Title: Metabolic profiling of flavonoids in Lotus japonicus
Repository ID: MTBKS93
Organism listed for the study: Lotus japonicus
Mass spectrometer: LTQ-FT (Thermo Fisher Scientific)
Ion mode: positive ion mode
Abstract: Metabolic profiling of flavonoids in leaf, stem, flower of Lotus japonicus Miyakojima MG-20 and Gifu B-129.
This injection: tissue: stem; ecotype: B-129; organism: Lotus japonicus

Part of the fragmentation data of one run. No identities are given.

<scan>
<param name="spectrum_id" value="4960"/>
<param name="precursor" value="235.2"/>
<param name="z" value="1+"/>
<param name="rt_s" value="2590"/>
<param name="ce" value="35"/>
<mz>86.0 87.0</mz>
<ab>100 5</ab>
</scan>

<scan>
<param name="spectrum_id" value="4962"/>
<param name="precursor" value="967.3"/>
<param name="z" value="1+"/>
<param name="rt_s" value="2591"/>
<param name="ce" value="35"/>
<mz>287.1 337.1 433.0 594.8</mz>
<ab>82 7 100 8</ab>
</scan>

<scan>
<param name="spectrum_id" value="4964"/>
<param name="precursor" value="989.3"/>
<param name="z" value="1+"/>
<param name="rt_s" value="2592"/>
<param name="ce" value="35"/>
<mz>557.2 558.2 813.1 813.3 843.2 844.2 845.2 943.3</mz>
<ab>52 14 5 7 100 37 12 4</ab>
</scan>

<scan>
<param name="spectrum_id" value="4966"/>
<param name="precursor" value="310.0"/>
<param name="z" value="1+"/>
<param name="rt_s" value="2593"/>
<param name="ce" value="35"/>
<mz>174.8 176.9 180.0 201.9 202.9 203.9 207.9 209.0 210.0 211.1 224.9 237.0 244.0 245.0 246.0 246.9 265.9 266.8 267.9 268.8 279.0 280.9 281.1 281.9 282.9</mz>
<ab>4 10 4 14 6 21 4 10 4 8 3 3 30 22 59 19 3 6 58 8 4 9 9 100 12</ab>
</scan>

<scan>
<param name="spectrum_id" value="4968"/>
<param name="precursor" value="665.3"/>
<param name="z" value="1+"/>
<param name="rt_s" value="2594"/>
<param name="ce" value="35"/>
<mz>615.1 633.1 647.1 648.0</mz>
<ab>11 9 100 4</ab>
</scan>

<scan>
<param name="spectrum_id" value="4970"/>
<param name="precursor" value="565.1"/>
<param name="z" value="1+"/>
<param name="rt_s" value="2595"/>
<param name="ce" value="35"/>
<mz>317.0 317.9 547.1</mz>
<ab>100 8 3</ab>
</scan>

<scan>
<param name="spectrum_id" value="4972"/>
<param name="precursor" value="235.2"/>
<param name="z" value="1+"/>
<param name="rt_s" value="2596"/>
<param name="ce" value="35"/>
<mz>85.9 86.9</mz>
<ab>100 5</ab>
</scan>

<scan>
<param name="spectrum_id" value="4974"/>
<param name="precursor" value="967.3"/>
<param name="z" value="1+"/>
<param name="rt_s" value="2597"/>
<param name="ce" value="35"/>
<mz>287.0 337.2 433.0 594.8</mz>
<ab>72 10 100 7</ab>
</scan>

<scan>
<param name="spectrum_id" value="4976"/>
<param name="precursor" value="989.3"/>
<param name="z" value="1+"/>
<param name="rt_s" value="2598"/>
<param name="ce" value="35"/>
<mz>513.1 557.2 558.2 607.4 813.1 813.3 843.2 844.1 845.2 943.2 943.6 944.1 945.3</mz>
<ab>5 55 14 4 3 4 100 48 11 11 4 5 4</ab>
</scan>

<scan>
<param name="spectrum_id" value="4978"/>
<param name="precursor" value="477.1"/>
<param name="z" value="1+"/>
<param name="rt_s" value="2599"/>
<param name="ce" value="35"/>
<mz>315.0 316.0</mz>
<ab>100 13</ab>
</scan>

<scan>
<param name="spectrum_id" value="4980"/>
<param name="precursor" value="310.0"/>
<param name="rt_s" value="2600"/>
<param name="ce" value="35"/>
<mz>174.9 176.9 201.9 202.9 203.9 208.0 208.9 210.0 239.9 243.9 245.0 246.0 247.0 266.9 267.8 268.9 279.1 280.0 281.0 281.9 282.9</mz>
<ab>4 10 12 5 20 5 11 5 3 28 15 61 20 6 51 7 7 4 13 100 10</ab>
</scan>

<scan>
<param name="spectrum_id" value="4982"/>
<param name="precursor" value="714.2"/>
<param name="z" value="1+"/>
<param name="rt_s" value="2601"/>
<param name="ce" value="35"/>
<mz>230.9 248.9 273.0 274.0 297.0 315.0 339.0 380.8 381.1 382.1 406.7 406.9 425.0 467.0 484.8 485.8 486.0 502.9 503.7 509.0 520.6 520.9 521.8 538.9 557.0 607.0 643.0 694.9</mz>
<ab>11 27 100 11 23 17 13 21 22 10 13 10 38 33 85 25 21 46 11 10 21 35 13 16 13 12 18 11</ab>
</scan>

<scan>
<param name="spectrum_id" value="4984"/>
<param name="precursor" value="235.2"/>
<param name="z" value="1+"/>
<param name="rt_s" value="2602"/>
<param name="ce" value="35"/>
<mz>85.9 86.9</mz>
<ab>100 3</ab>
</scan>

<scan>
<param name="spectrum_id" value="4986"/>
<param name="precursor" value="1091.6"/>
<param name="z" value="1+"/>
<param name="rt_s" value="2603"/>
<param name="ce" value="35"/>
<mz>421.2 439.0 439.2 457.1 571.2 596.9 597.2 615.0 620.9 632.9 752.8 764.0 764.3 764.6 764.8 765.0 765.3 782.3 783.0 911.0 928.2 928.6 929.0 929.4 944.7 945.0 1072.0 1073.3</mz>
<ab>56 32 32 39 29 31 32 100 18 29 20 18 24 64 72 72 23 20 44 22 20 31 24 20 48 82 31 23</ab>
</scan>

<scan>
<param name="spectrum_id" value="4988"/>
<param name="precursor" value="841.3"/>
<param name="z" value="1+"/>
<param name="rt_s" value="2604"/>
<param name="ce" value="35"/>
<mz>311.1 321.0 322.1 323.0 325.0 340.8 341.2 591.9 644.9 648.7 648.9 661.0 663.2 678.5 679.1 709.0 710.7 776.2 794.9 802.0 809.1 820.8 821.2 821.5 821.9 822.4 823.0 823.5</mz>
<ab>55 52 42 100 54 33 66 57 35 54 39 55 53 36 50 33 90 37 44 41 35 36 36 60 48 74 63 38</ab>
</scan>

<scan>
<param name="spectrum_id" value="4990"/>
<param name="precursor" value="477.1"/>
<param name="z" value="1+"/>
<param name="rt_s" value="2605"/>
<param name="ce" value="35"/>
<mz>315.0 316.0</mz>
<ab>100 16</ab>
</scan>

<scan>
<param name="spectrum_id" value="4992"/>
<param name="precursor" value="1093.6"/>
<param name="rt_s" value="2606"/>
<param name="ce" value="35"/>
<mz>421.3 422.2 439.2 440.2 457.1 458.1 597.4 598.2 615.1 616.0 616.3 752.8 753.9 754.2 765.0 765.7 766.1 783.5 783.8 784.1 798.0 911.9 928.9 929.8 930.1 944.9 945.2 945.9</mz>
<ab>31 23 35 37 32 26 21 23 49 63 62 14 31 22 45 66 65 20 22 20 17 15 15 21 26 33 32 100</ab>
</scan>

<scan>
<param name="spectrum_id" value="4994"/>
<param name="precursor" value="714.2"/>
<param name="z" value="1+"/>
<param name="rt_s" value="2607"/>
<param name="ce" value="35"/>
<mz>273.0 296.9 297.2 297.9 298.2 314.9 339.0 363.1 381.0 382.1 437.1 454.7 455.0 467.0 473.0 484.9 485.7 486.0 490.8 496.8 502.9 503.9 520.6 521.0 539.1 624.9 642.9 643.1</mz>
<ab>51 55 53 11 11 32 39 20 51 11 15 22 22 29 14 100 16 25 34 14 35 13 30 28 11 24 15 17</ab>
</scan>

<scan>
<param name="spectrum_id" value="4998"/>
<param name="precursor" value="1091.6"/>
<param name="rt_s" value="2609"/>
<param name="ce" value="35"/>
<mz>421.3 423.3 438.7 439.1 456.8 457.2 553.2 570.9 571.3 579.4 588.5 589.0 597.1 615.1 620.9 621.2 633.0 729.1 752.5 752.9 764.0 764.6 764.9 782.6 783.0 928.6 928.9 945.0</mz>
<ab>47 9 16 57 16 35 11 11 12 10 11 21 31 100 9 12 19 10 11 20 9 50 62 28 17 13 18 98</ab>
</scan>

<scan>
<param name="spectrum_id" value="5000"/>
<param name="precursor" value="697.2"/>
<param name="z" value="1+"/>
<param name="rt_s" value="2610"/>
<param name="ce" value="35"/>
<mz>272.0 297.0 315.1 339.0 363.0 381.0 423.2 455.0 466.9 485.0 490.9 497.0 502.9 520.8 526.7 526.9 538.1 538.8 539.1 624.7 625.1 642.9 660.8 661.2 663.1 678.2 678.6 679.0</mz>
<ab>12 62 15 30 17 24 16 36 25 100 12 9 66 60 11 11 17 12 21 12 23 50 32 14 16 13 22 25</ab>
</scan>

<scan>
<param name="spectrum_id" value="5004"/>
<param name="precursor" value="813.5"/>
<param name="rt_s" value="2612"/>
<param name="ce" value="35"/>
<mz>343.9 344.1 421.2 438.0 439.1 439.9 457.1 531.9 534.0 579.2 597.2 615.1 632.9 650.8 651.0 680.2 680.8 681.2 723.3 736.3 737.3 737.8 788.6 789.2 794.3 795.2 802.9 803.2</mz>
<ab>9 7 27 56 61 37 68 8 8 9 26 100 47 8 8 10 34 12 9 14 77 22 11 13 6 7 58 15</ab>
</scan>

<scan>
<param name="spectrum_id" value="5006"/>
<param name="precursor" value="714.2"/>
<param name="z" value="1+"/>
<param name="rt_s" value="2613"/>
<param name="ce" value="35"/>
<mz>273.1 297.0 298.0 315.0 339.0 362.9 363.1 381.0 382.1 436.9 437.2 454.9 466.9 473.0 485.0 485.9 490.5 490.9 497.1 502.8 520.4 520.7 520.9 538.9 624.7 625.1 642.9 660.9</mz>
<ab>25 88 10 33 49 11 11 53 14 12 13 33 27 12 100 22 13 22 11 38 18 31 29 12 10 12 21 13</ab>
</scan>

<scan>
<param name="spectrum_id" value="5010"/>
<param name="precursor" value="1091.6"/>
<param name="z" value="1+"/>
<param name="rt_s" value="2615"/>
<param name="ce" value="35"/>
<mz>403.2 421.2 423.2 423.3 439.1 457.1 553.1 570.7 571.1 579.2 588.4 588.7 589.0 597.2 606.8 607.2 615.1 620.8 621.0 632.8 633.1 711.3 753.0 764.5 764.9 782.6 782.9 944.9</mz>
<ab>7 29 9 8 33 28 5 6 11 7 5 6 6 27 4 4 47 7 6 9 7 5 16 21 22 6 8 100</ab>
</scan>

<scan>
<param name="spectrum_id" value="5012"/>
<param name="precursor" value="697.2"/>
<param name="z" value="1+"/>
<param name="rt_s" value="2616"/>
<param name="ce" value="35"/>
<mz>272.0 297.0 315.0 339.0 362.8 381.1 454.9 466.8 484.9 490.7 497.1 502.9 520.1 520.7 538.1 538.8 539.1 540.0 624.8 625.1 642.9 660.3 660.9 663.1 664.1 677.2 678.1 678.9</mz>
<ab>16 75 34 42 21 46 36 45 100 20 22 86 14 91 54 27 29 17 23 21 54 14 33 54 34 20 15 37</ab>
</scan>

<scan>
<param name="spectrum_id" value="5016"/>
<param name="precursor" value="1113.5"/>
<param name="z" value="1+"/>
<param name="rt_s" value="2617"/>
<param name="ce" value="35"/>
<mz>331.1 414.8 415.1 427.1 445.0 445.9 446.2 488.7 489.0 489.9 507.1 507.8 507.9 508.2 629.3 630.3 630.9 631.4 775.4 805.3 806.1 807.3 966.8 967.4 968.4 969.5 979.4 1034.5</mz>
<ab>12 6 6 10 26 4 6 7 14 4 70 9 11 7 100 37 6 6 7 8 4 4 5 30 12 7 5 4</ab>
</scan>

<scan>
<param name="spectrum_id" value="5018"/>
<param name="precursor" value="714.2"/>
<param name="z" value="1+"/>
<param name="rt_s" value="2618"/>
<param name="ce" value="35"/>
<mz>273.0 297.0 298.0 315.0 338.9 339.1 363.0 381.0 436.7 454.9 466.9 472.9 473.2 484.9 486.0 490.6 490.9 496.9 502.9 503.9 520.7 520.9 521.8 539.0 599.1 625.0 642.9 660.8</mz>
<ab>22 91 12 32 39 37 19 63 10 29 29 15 9 100 24 20 20 12 41 13 39 37 10 14 10 18 28 14</ab>
</scan>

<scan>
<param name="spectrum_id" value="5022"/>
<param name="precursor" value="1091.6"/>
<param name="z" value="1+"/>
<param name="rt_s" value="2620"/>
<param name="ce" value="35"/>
<mz>421.3 423.1 439.2 457.1 535.2 553.0 553.2 553.4 570.7 571.0 571.2 571.4 579.3 588.9 597.2 615.1 621.0 632.9 633.1 729.2 752.7 753.0 764.1 764.8 782.8 797.0 928.9 945.0</mz>
<ab>25 5 29 15 3 5 4 4 5 6 7 4 7 11 22 50 4 5 6 5 6 6 4 26 7 4 5 100</ab>
</scan>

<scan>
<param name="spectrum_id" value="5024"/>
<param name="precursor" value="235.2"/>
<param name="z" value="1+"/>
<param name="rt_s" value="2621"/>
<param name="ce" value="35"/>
<mz>85.9 86.9</mz>
<ab>100 5</ab>
</scan>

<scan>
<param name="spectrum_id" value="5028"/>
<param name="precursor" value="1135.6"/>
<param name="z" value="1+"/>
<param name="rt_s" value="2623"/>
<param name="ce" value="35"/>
<mz>435.2 440.9 441.3 453.2 471.1 488.9 611.1 629.0 629.3 634.5 634.8 635.1 646.3 646.7 647.0 664.9 792.7 811.0 826.8 827.1 827.4 918.4 972.8 973.0 989.0 1092.0 1113.4 1117.0</mz>
<ab>16 9 10 62 96 26 17 35 35 9 23 22 13 33 35 14 11 8 30 29 23 9 17 19 100 11 12 9</ab>
</scan>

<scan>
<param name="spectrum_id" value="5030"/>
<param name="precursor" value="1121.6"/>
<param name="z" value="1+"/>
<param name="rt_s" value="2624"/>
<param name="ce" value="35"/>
<mz>863.6 994.6 1037.4 1037.7 1065.5 1095.6 1105.5</mz>
<ab>3 8 4 4 100 4 30</ab>
</scan>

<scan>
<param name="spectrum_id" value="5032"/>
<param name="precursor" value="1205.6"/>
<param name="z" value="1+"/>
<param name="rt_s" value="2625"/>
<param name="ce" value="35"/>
<mz>407.1 409.2 418.9 419.3 437.2 455.1 595.2 613.0 631.0 657.1 685.1 703.1 720.5 720.9 810.8 878.8 879.0 896.6 896.9 1059.0 1060.0 1108.5 1157.2 1157.7 1158.1 1159.0 1159.3 1186.1</mz>
<ab>5 4 5 14 24 41 9 25 27 5 5 5 6 14 5 5 5 3 6 100 6 4 6 4 14 8 7 4</ab>
</scan>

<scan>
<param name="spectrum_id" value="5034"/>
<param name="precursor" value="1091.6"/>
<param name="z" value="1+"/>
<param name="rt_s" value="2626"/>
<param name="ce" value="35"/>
<mz>421.1 421.3 423.1 423.4 439.1 457.2 553.0 570.9 571.1 579.3 588.6 589.0 597.1 614.9 615.2 621.0 633.0 633.3 752.8 764.2 764.7 765.0 782.7 782.9 915.2 928.8 945.0 1075.3</mz>
<ab>22 22 6 6 38 28 7 6 6 6 8 11 19 36 48 8 10 6 14 8 25 24 7 8 6 10 100 8</ab>
</scan>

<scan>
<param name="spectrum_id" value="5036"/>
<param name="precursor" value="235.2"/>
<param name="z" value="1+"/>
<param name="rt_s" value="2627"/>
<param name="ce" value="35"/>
<mz>86.0 86.9</mz>
<ab>100 4</ab>
</scan>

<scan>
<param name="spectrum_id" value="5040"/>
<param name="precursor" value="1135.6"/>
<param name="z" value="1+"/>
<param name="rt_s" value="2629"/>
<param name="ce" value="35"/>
<mz>407.2 413.1 425.2 435.2 441.0 441.2 441.4 453.2 471.1 488.6 488.9 611.3 628.9 629.2 634.9 635.2 646.9 797.0 810.8 826.8 827.1 972.9 988.5 988.8 989.1 999.6 1090.2 1091.2</mz>
<ab>11 12 11 24 11 14 10 94 100 14 20 13 56 66 40 23 42 15 15 46 48 19 23 92 83 14 10 19</ab>
</scan>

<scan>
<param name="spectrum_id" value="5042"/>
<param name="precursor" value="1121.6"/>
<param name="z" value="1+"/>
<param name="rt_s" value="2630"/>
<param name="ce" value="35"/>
<mz>994.5 1037.6 1065.5 1095.5 1105.6</mz>
<ab>7 5 100 3 21</ab>
</scan>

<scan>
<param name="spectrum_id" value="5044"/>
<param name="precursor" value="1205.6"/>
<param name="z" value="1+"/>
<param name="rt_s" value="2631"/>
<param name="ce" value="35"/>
<mz>391.3 419.2 437.0 437.3 454.7 455.1 595.2 612.8 613.0 613.4 630.9 720.6 720.9 721.2 810.4 811.0 811.8 878.5 878.8 879.1 1021.3 1023.8 1041.1 1058.9 1072.9 1157.3 1158.0 1159.2</mz>
<ab>12 18 31 29 20 66 28 35 39 13 53 15 15 12 22 12 17 14 13 14 12 14 12 100 12 12 13 31</ab>
</scan>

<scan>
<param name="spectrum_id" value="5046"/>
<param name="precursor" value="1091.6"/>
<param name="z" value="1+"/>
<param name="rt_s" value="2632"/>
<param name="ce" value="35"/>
<mz>363.2 421.2 439.1 456.8 457.1 553.2 579.2 588.5 589.0 597.1 615.1 621.0 632.8 729.2 752.9 753.1 764.5 764.8 783.0 914.6 929.0 944.4 944.8 945.1 945.8 1024.5 1073.0 1073.9</mz>
<ab>6 23 37 11 18 7 9 7 9 17 38 7 6 8 16 20 19 27 7 7 9 11 77 100 8 7 7 10</ab>
</scan>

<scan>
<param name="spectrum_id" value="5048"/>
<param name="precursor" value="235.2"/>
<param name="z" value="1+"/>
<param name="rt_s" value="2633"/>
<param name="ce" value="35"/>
<mz>85.9 86.8</mz>
<ab>100 5</ab>
</scan>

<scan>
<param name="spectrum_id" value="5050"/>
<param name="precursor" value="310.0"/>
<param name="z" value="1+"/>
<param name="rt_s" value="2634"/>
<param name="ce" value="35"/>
<mz>174.9 175.9 176.9 179.9 201.9 202.9 203.9 208.0 208.9 210.0 210.9 224.8 243.9 244.9 246.0 247.0 266.9 267.9 268.9 278.9 279.1 281.0 281.9 282.9</mz>
<ab>5 4 9 4 14 5 23 5 10 6 6 4 28 16 66 23 8 60 7 6 5 13 100 15</ab>
</scan>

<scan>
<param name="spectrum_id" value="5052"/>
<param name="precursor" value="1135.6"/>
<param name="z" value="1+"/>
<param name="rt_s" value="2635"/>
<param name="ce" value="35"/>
<mz>453.3 471.0 471.2 488.8 629.1 646.9 775.1 827.1 936.2 972.9 989.0 1071.3 1085.1 1086.1 1086.4 1087.1 1089.3 1090.1 1090.4 1091.2 1092.2 1092.3 1115.1 1115.4 1116.0 1116.3 1117.0 1117.2</mz>
<ab>19 15 16 7 8 7 7 9 7 6 19 7 20 9 10 7 100 50 46 37 12 12 37 42 23 24 10 10</ab>
</scan>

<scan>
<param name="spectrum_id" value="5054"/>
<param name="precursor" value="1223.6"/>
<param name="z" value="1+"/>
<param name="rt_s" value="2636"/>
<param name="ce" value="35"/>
<mz>509.1 509.3 509.5 527.1 527.5 545.1 667.2 685.2 691.2 702.4 703.1 704.1 720.4 721.0 738.4 739.0 813.1 848.7 861.1 884.7 885.0 896.8 1047.0 1058.7 1059.1 1060.9 1076.8 1077.1</mz>
<ab>12 12 12 19 11 11 6 42 13 9 100 6 12 29 7 16 8 6 6 14 18 9 7 6 16 6 43 39</ab>
</scan>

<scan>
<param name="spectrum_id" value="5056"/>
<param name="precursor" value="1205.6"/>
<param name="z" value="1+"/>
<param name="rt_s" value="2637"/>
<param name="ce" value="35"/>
<mz>419.1 437.2 454.6 455.0 455.3 595.0 595.2 595.4 613.0 613.2 630.5 630.9 702.9 811.3 843.0 859.2 861.1 878.8 1021.0 1058.4 1058.7 1059.0 1059.4 1059.5 1155.4 1158.0 1184.4 1186.4</mz>
<ab>30 67 31 62 50 36 33 22 61 27 23 100 24 32 21 25 29 29 28 61 91 84 23 27 22 28 29 29</ab>
</scan>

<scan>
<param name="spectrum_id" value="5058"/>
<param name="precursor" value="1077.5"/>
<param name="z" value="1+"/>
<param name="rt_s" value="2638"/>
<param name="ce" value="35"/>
<mz>421.1 439.2 457.2 552.9 553.2 571.1 579.2 588.4 588.6 588.9 597.2 615.0 615.2 633.0 667.2 685.1 702.9 703.1 703.4 729.1 746.9 764.4 764.9 782.6 782.8 945.0 1046.0 1057.1</mz>
<ab>58 71 29 9 12 24 18 9 11 9 52 90 100 14 10 10 13 9 14 9 8 15 47 12 13 50 8 9</ab>
</scan>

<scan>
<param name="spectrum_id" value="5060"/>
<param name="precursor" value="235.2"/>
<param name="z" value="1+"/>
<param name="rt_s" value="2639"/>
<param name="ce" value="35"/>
<mz>85.9 86.9</mz>
<ab>100 5</ab>
</scan>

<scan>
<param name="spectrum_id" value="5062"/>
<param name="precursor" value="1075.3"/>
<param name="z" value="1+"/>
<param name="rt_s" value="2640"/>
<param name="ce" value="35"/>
<mz>355.2 357.2 375.1 450.8 667.2 695.0 719.0 719.4 826.8 843.4 849.4 880.5 897.4 912.9 971.2 1027.1 1029.4 1030.1 1031.2 1031.4 1031.9 1038.3 1044.9 1045.2 1055.4 1056.1 1057.0 1058.1</mz>
<ab>30 44 48 31 44 38 36 30 30 30 31 31 29 30 30 40 82 48 35 30 53 31 45 48 36 80 100 31</ab>
</scan>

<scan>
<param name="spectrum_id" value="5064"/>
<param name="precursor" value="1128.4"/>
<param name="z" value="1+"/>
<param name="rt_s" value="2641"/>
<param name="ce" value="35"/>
<mz>445.0 489.0 507.1 643.3 644.4 645.4 750.8 751.1 896.7 981.3 981.5 997.3 997.6 1044.8 1045.1 1067.4 1067.7 1068.6 1069.6 1070.5 1074.9 1098.4 1098.5 1098.7 1108.0 1108.6 1109.3 1109.6</mz>
<ab>4 4 5 36 14 5 5 4 4 4 3 4 8 6 8 10 12 100 14 6 11 4 3 5 5 23 4 8</ab>
</scan>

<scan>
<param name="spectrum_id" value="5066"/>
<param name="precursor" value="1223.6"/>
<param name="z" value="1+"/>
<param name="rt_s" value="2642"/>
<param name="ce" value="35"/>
<mz>389.2 509.1 515.0 527.3 545.1 577.2 591.0 594.9 645.1 685.2 691.1 703.1 704.0 704.3 720.9 738.5 738.8 848.7 861.2 884.8 896.9 914.9 1042.3 1058.9 1059.1 1076.4 1077.0 1077.8</mz>
<ab>5 12 7 23 12 9 10 5 5 48 9 100 9 7 24 16 27 9 7 22 14 6 6 11 11 6 34 7</ab>
</scan>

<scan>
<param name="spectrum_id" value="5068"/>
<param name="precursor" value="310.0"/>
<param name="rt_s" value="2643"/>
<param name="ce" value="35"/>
<mz>176.9 201.9 202.8 203.9 207.9 208.1 208.9 209.9 239.9 244.0 245.0 246.0 246.9 247.1 266.9 267.9 268.8 279.0 280.9 281.9 282.9</mz>
<ab>8 13 4 26 5 5 8 4 3 31 17 55 15 13 8 56 6 4 16 100 10</ab>
</scan>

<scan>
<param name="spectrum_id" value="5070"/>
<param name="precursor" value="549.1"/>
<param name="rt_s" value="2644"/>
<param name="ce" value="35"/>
<mz>300.0 301.0 302.0 462.9</mz>
<ab>3 100 13 4</ab>
</scan>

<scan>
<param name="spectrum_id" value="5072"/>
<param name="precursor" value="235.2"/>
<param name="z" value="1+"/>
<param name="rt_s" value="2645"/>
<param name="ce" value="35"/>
<mz>85.9 86.9</mz>
<ab>100 6</ab>
</scan>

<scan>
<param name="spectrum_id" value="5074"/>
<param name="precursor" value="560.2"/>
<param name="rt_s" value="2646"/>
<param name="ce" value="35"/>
<mz>198.8 216.9 341.1 342.6 342.9 345.0 361.1 363.0 378.7 380.8 399.1 461.8 462.2 462.5 462.9 465.8 471.4 471.6 471.8 472.1 474.3 524.9 541.1 543.8 546.8 547.3 552.1 552.5</mz>
<ab>5 26 4 5 6 7 100 53 80 4 18 5 8 6 8 7 11 9 8 10 25 6 6 4 6 6 4 5</ab>
</scan>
